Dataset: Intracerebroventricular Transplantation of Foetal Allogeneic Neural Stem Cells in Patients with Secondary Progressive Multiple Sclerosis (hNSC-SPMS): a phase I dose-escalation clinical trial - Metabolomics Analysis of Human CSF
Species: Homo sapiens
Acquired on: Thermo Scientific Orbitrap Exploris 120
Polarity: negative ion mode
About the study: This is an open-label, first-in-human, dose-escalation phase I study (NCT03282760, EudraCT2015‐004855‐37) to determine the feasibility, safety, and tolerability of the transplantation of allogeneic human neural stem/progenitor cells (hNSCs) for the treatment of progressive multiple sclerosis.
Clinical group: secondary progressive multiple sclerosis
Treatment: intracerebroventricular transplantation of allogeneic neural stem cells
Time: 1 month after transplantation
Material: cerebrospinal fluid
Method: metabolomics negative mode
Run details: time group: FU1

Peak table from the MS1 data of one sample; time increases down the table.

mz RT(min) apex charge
555.4815 2.52 5.6e5 -
597.0813 2.52 5.4e5 1
343.1710 2.52 5.4e5 -
136.8632 2.52 3.4e5 -
633.0577 2.52 3.0e5 1
573.0911 2.52 2.8e5 -
575.0879 2.52 2.1e5 -
135.8948 2.52 2.1e5 -
306.1968 2.52 1.8e5 -
531.3907 2.52 1.2e5 -
876.5060 2.52 8.9e4 -
444.2447 2.52 8.7e4 -
171.1391 2.52 8.5e4 -
227.2017 2.52 8.1e4 -
840.0833 2.52 7.5e4 -
828.5762 2.52 7.2e4 -
510.3650 2.53 4.5e5 -
377.2904 2.53 4.5e5 -
417.3406 2.53 4.3e5 1
368.2655 2.53 3.0e5 -
160.9375 2.53 2.9e5 -
520.3935 2.53 2.6e5 -
403.2886 2.53 1.7e5 -
485.2712 2.53 1.4e5 -
391.2882 2.53 1.0e5 -
171.1027 2.53 9.1e4 -
451.2914 2.53 9.0e4 -
537.3830 2.53 8.8e4 -
722.5131 2.53 8.4e4 -
393.1048 2.53 7.0e4 -
473.3850 2.53 2.0e5 -
256.2364 2.53 1.5e5 -
329.2882 2.53 1.4e5 -
793.5793 2.53 9.2e4 -
741.5266 2.53 8.2e4 -
285.0832 2.53 8.2e4 -
701.5942 2.53 7.2e4 -
512.3619 2.54 1.7e5 -
785.0539 2.54 1.7e5 -
574.0915 2.54 1.6e5 -
